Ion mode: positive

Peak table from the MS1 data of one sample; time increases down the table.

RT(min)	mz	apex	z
16.93	684.639	1.2e1	-
16.94	391.294	3.3e1	-
16.94	605.568	2.1e1	-
16.94	664.665	2.0e1	-
16.95	634.625	3.4e1	-
16.95	564.543	2.8e1	-
16.95	646.619	2.5e1	-
16.95	738.702	8.1e0	-
16.95	578.570	2.9e1	-
16.95	563.537	2.0e1	-
16.95	407.339	1.2e1	-
16.96	146.980	2.6e1	-
16.96	570.468	1.4e1	-
16.96	567.559	1.3e1	-
16.97	545.482	1.4e1	-
16.97	539.527	1.3e1	-
16.97	124.085	1.1e1	-
16.97	542.580	9.1e0	-
16.97	136.024	8.4e0	-
16.98	677.670	2.2e1	-
16.98	112.013	8.1e0	-
16.99	406.335	3.5e1	-
16.99	582.601	2.7e1	-
16.99	226.180	2.1e1	-
16.99	193.159	1.7e1	-
16.99	284.183	1.4e1	-
16.99	441.301	1.0e1	-
17.00	511.508	9.1e0	-
17.00	540.436	6.8e0	-
17.00	551.395	5.1e0	-
17.01	690.677	2.0e1	-
17.01	607.609	1.3e1	-
17.01	704.717	9.1e0	-
17.01	712.675	8.1e0	-
17.01	627.559	7.1e0	-
17.01	217.111	2.2e1	-
17.01	674.656	1.5e1	-
17.01	583.491	9.1e0	-
17.02	660.655	2.1e1	-
17.03	508.487	1.9e1	-
17.03	665.669	1.6e1	-
17.03	694.695	1.5e1	-
17.03	540.549	1.5e1	-
17.04	536.528	2.5e1	-
17.04	408.359	4.6e0	-
17.05	608.604	3.7e1	-
17.05	650.665	2.2e1	-
17.05	567.572	2.1e1	-
17.05	512.513	1.6e1	-
17.05	609.619	1.6e1	-
17.05	659.618	1.0e1	-
17.06	592.588	3.7e1	-
17.06	632.608	3.4e1	-
17.06	704.704	2.2e1	-
17.06	507.482	1.1e1	-
17.06	610.636	2.8e1	-
17.06	226.958	2.1e1	-
17.06	229.138	1.4e1	-
17.06	129.993	1.2e1	-
17.07	413.268	3.7e1	-
17.07	630.597	2.8e1	-
17.07	554.559	2.4e1	-
17.07	522.511	2.0e1	-
17.07	577.569	1.7e1	-
17.08	604.578	3.3e1	-
17.08	660.633	2.6e1	-
17.08	621.627	2.1e1	-
17.08	546.502	1.7e1	-
17.08	124.092	1.3e1	-
17.08	705.678	1.1e1	-
17.09	182.192	3.6e1	-
17.09	590.576	3.2e1	-
17.09	606.609	3.2e1	-
17.09	331.215	1.8e1	-
17.09	112.088	1.5e1	-
17.09	157.086	1.1e1	-
17.10	441.310	2.7e1	-
17.10	149.934	1.4e1	-
17.10	845.636	1.4e1	-
17.10	147.935	1.1e1	-
17.10	732.723	8.1e0	-
17.10	719.720	8.1e0	-
17.10	703.697	8.1e0	-
17.11	592.577	3.6e1	-
17.11	536.523	3.4e1	-
17.11	736.548	2.8e1	-
17.11	391.290	2.3e1	-
17.11	681.486	1.8e1	-
17.11	496.476	1.5e1	-
17.11	675.675	1.4e1	-
17.11	701.691	1.3e1	-
17.11	535.493	1.3e1	-
17.11	689.670	1.2e1	-
17.11	740.718	8.1e0	-
17.12	548.526	3.5e1	-
17.12	577.541	2.8e1	-
17.12	579.564	2.4e1	-
17.12	672.624	1.9e1	-
17.12	511.504	1.8e1	-
17.12	111.019	1.6e1	-
17.12	742.500	3.8e1	-
17.12	676.670	2.6e1	-
17.12	588.546	2.2e1	-
17.12	265.964	2.2e1	-
17.12	549.510	1.7e1	-
17.12	569.591	1.3e1	-
17.13	226.960	2.6e1	-
17.13	743.527	2.1e1	-
17.13	304.975	1.2e1	-
17.13	484.487	1.1e1	-
17.13	762.757	9.1e0	-
17.14	646.629	3.1e1	-
17.14	651.653	1.9e1	-
17.14	170.097	1.2e1	-
17.14	480.451	8.1e0	-
17.15	596.613	3.7e1	-
17.15	660.645	2.9e1	-
17.15	707.509	1.3e1	-
17.15	365.893	1.2e1	-
17.16	538.539	3.3e1	-
17.16	684.210	3.2e1	-
17.16	698.230	3.0e1	1
17.16	534.498	1.9e1	-
17.16	680.686	1.8e1	-
17.16	719.733	1.3e1	-
17.16	716.717	1.3e1	-
17.16	149.024	1.1e1	-
17.16	513.531	9.1e0	-
17.17	564.552	3.9e1	-
17.17	604.577	3.7e1	-
17.17	441.303	3.4e1	-
17.17	593.586	3.1e1	-
17.17	588.555	2.5e1	-
17.17	690.683	2.3e1	-
17.17	587.537	1.9e1	-
17.17	470.483	1.0e1	-
17.17	443.334	3.2e1	-
17.17	662.671	3.1e1	-
17.17	674.666	2.9e1	-
17.17	630.583	2.6e1	-
17.17	676.680	2.3e1	-
17.17	686.206	1.9e1	-
17.17	541.450	1.1e1	-
17.17	400.302	1.1e1	-
17.18	616.570	3.0e1	-
17.18	688.671	2.9e1	-
17.18	508.490	1.9e1	-
17.18	619.449	1.5e1	-
17.18	700.212	1.4e1	-
17.19	553.543	3.0e1	-
17.20	568.590	3.1e1	-
17.20	589.545	3.0e1	-
17.20	226.952	2.6e1	-
17.20	547.518	1.6e1	-
17.20	315.175	9.1e0	-
17.21	650.669	3.4e1	1
17.21	699.211	1.9e1	-
17.21	406.340	1.7e1	-
17.22	568.575	3.5e1	-
17.22	582.585	3.5e1	-
17.22	702.691	2.0e1	-
17.22	677.704	1.8e1	-
17.22	528.541	1.2e1	-
17.22	157.082	1.1e1	-
17.22	420.315	1.0e1	-
17.22	658.485	9.1e0	-
17.23	539.544	1.7e1	-
17.23	558.513	1.2e1	-
17.23	470.463	7.1e0	-
17.23	574.535	2.3e1	-
17.23	609.633	2.2e1	-
17.23	601.542	2.0e1	-
17.23	531.388	1.9e1	-
17.23	541.552	1.3e1	-
17.24	355.293	3.0e1	-
17.24	526.429	2.1e1	-
17.24	513.526	6.1e0	-
17.25	664.675	3.5e1	-
17.25	604.588	3.5e1	-
17.25	559.493	1.8e1	-
17.25	659.633	1.4e1	-
17.25	438.384	1.1e1	-
17.25	400.319	1.0e1	-
17.26	624.640	3.1e1	-
17.26	536.522	2.6e1	-
17.26	644.603	2.3e1	-
17.26	663.478	2.2e1	-
17.26	728.700	1.8e1	-
17.26	653.690	1.8e1	-
17.26	112.089	1.2e1	-
17.26	453.423	1.1e1	-
17.27	596.614	3.3e1	-
17.27	562.533	3.0e1	-
17.27	577.553	2.7e1	-
17.27	524.531	2.1e1	-
17.27	537.514	1.4e1	-
17.27	408.361	1.2e1	-
17.27	497.474	1.1e1	-
17.28	103.959	2.3e1	-
17.28	654.588	1.4e1	-
17.28	640.674	1.4e1	-
17.28	576.541	3.9e1	-
17.28	355.277	2.7e1	-
17.28	617.567	2.1e1	-
17.28	558.502	1.5e1	-
17.28	444.341	1.0e1	-
17.28	472.512	5.1e0	-
17.29	554.565	3.3e1	-
17.29	623.627	2.8e1	-
17.29	526.534	2.6e1	-
17.29	644.612	2.5e1	-
17.29	217.106	2.2e1	-
17.29	111.018	1.3e1	-
17.29	257.148	1.0e1	-
17.29	170.097	9.6e0	-
17.30	565.553	3.0e1	-
17.30	611.623	1.7e1	-
17.30	466.442	9.1e0	-
17.31	399.313	3.5e1	-
17.31	215.127	2.1e1	-
17.31	129.989	2.1e1	-
17.31	484.479	1.1e1	-
17.31	664.466	8.1e0	-
17.31	185.118	5.1e0	-
17.32	443.337	3.7e1	-
17.32	604.579	3.1e1	-
17.32	675.668	2.0e1	-
17.33	564.554	3.2e1	-
17.33	658.629	2.6e1	-
17.33	704.707	2.2e1	-
17.33	573.515	1.6e1	-
17.33	671.621	9.1e0	-
17.34	534.502	2.4e1	-
17.34	102.092	1.9e1	-
17.34	525.520	1.6e1	-
17.34	197.981	7.1e0	-
17.34	652.662	3.2e1	-
17.34	638.646	3.1e1	-
17.34	579.566	2.7e1	-
17.34	569.580	1.8e1	-
17.34	533.478	1.4e1	-
17.34	393.299	1.3e1	-
17.34	112.084	1.1e1	-
17.34	529.453	1.1e1	-
17.34	740.683	9.7e0	-
17.34	184.992	5.1e0	-
17.35	550.544	3.5e1	-
17.35	602.572	3.2e1	-
17.35	674.660	2.5e1	-
17.35	664.680	2.4e1	-
17.35	577.539	2.1e1	-
17.35	593.563	2.0e1	-
17.35	581.584	1.9e1	-
17.35	570.464	1.7e1	-
17.35	615.570	1.6e1	-
17.36	636.649	3.8e1	-
17.36	540.549	3.2e1	-
17.36	229.141	1.7e1	-
17.37	170.102	1.3e1	-
17.37	422.369	1.0e1	-
17.38	583.605	1.8e1	-
17.38	621.451	1.7e1	-
17.39	554.570	3.8e1	-
17.39	576.545	3.6e1	-
17.39	596.612	3.4e1	-
17.39	562.537	3.1e1	-
17.39	355.277	1.7e1	-
17.39	758.749	7.1e0	-
17.39	594.584	3.4e1	-
17.39	487.364	2.8e1	-
17.39	147.936	2.2e1	-
17.39	129.994	2.0e1	-
17.39	102.088	1.4e1	-
17.39	684.670	1.2e1	-
17.39	681.693	1.0e1	-
17.39	157.090	9.1e0	-
17.39	513.528	7.1e0	-
17.40	534.503	2.5e1	-
17.40	524.508	2.4e1	-
17.40	561.509	2.1e1	-
17.40	635.637	2.0e1	-
17.40	494.469	1.7e1	-
17.40	686.636	1.4e1	-
17.40	173.080	1.2e1	-
17.41	506.460	2.0e1	-
17.41	557.485	1.3e1	-
17.42	619.444	1.6e1	-
17.42	734.768	1.3e1	-
17.43	534.514	2.7e1	-
17.43	103.956	2.4e1	-
17.43	593.580	1.8e1	-
17.43	560.510	1.6e1	-
17.43	331.211	1.5e1	-
17.43	719.637	8.1e0	-
17.43	732.722	8.0e0	-
17.44	265.968	2.8e1	-
17.44	581.580	2.5e1	-
17.44	531.382	1.8e1	-
17.44	615.541	1.8e1	-
17.45	182.192	3.5e1	-
17.45	524.519	2.9e1	-
17.45	359.235	1.4e1	-
17.45	102.092	1.3e1	-
17.45	105.958	1.2e1	-
17.45	564.544	3.3e1	-
17.45	601.546	2.9e1	-
17.45	621.615	2.8e1	-
17.45	514.518	1.5e1	-
17.45	730.682	1.1e1	-
17.46	645.600	1.9e1	-
17.46	509.475	1.6e1	-
17.46	483.461	9.1e0	-
17.47	103.962	2.2e1	-
17.47	716.696	1.8e1	-
17.48	552.555	3.5e1	-
17.48	632.608	3.5e1	-
17.48	676.657	2.7e1	-
17.48	236.977	1.3e1	-
17.49	576.554	3.7e1	-
17.49	536.520	3.1e1	-
17.49	527.545	1.4e1	-
17.49	679.695	1.3e1	-
17.49	331.222	1.0e1	-
17.49	365.880	8.1e0	-
17.49	503.438	6.1e0	-
17.50	273.175	3.8e1	-
17.50	526.530	2.7e1	-
17.50	535.495	1.4e1	-
17.50	250.181	1.4e1	-
17.50	693.659	1.2e1	-
17.50	726.688	1.0e1	-
17.50	182.196	3.2e1	-
17.50	550.542	3.1e1	-
17.50	563.531	2.7e1	-
17.50	565.541	2.5e1	-
17.50	523.520	1.3e1	-
17.50	457.333	8.1e0	-
17.51	620.620	3.5e1	-
17.51	339.348	2.4e1	-
17.51	581.589	2.4e1	-
17.51	549.510	2.0e1	-
17.51	508.488	1.7e1	-
17.52	554.552	2.3e1	-
17.52	539.536	1.9e1	-
17.52	555.562	1.8e1	-
17.52	549.524	1.8e1	-
17.52	546.501	1.7e1	-
17.52	406.334	1.2e1	-
17.52	519.445	8.1e0	-
17.53	596.612	3.7e1	-
17.53	602.555	3.6e1	-
17.53	217.106	2.8e1	-
17.54	551.537	2.1e1	-
17.54	617.585	2.0e1	-
17.54	666.644	1.7e1	-
17.54	124.089	1.6e1	-
17.54	706.706	1.5e1	-
17.55	646.631	3.5e1	-
17.55	553.554	2.5e1	-
17.55	541.555	1.6e1	-
17.55	637.659	1.6e1	-
17.55	533.477	1.5e1	-
17.56	688.657	2.3e1	-
17.56	658.608	2.2e1	-
17.56	441.317	1.1e1	-
17.56	742.731	1.0e1	-
17.56	564.550	3.8e1	-
17.56	538.538	3.3e1	-
17.56	553.536	2.2e1	-
17.56	512.523	2.1e1	-
17.56	700.645	2.0e1	-
17.57	182.192	3.7e1	-
17.57	624.636	2.8e1	-
17.57	560.507	1.8e1	-
17.57	575.543	1.5e1	-
17.57	744.704	6.9e0	-
17.58	557.482	1.3e1	-
17.58	147.987	1.0e1	-
17.59	576.544	3.2e1	-
17.59	702.694	2.5e1	-
17.59	103.134	7.1e0	-
17.60	534.507	1.7e1	-
17.60	716.708	1.5e1	-
17.60	748.741	8.1e0	-
17.61	650.661	3.8e1	-
17.61	359.239	1.6e1	-
17.61	304.976	1.4e1	-
17.61	197.976	1.0e1	-
17.61	676.662	3.4e1	-
17.61	399.313	1.4e1	-
17.62	537.922	1.9e1	-
17.62	561.505	1.7e1	-
17.63	702.869	3.0e1	-
17.63	563.525	2.0e1	-
17.63	591.573	1.9e1	-
17.63	611.526	1.1e1	-
17.64	648.647	3.4e1	-
17.64	604.581	3.1e1	-
17.64	589.526	2.3e1	-
17.65	554.566	3.5e1	-
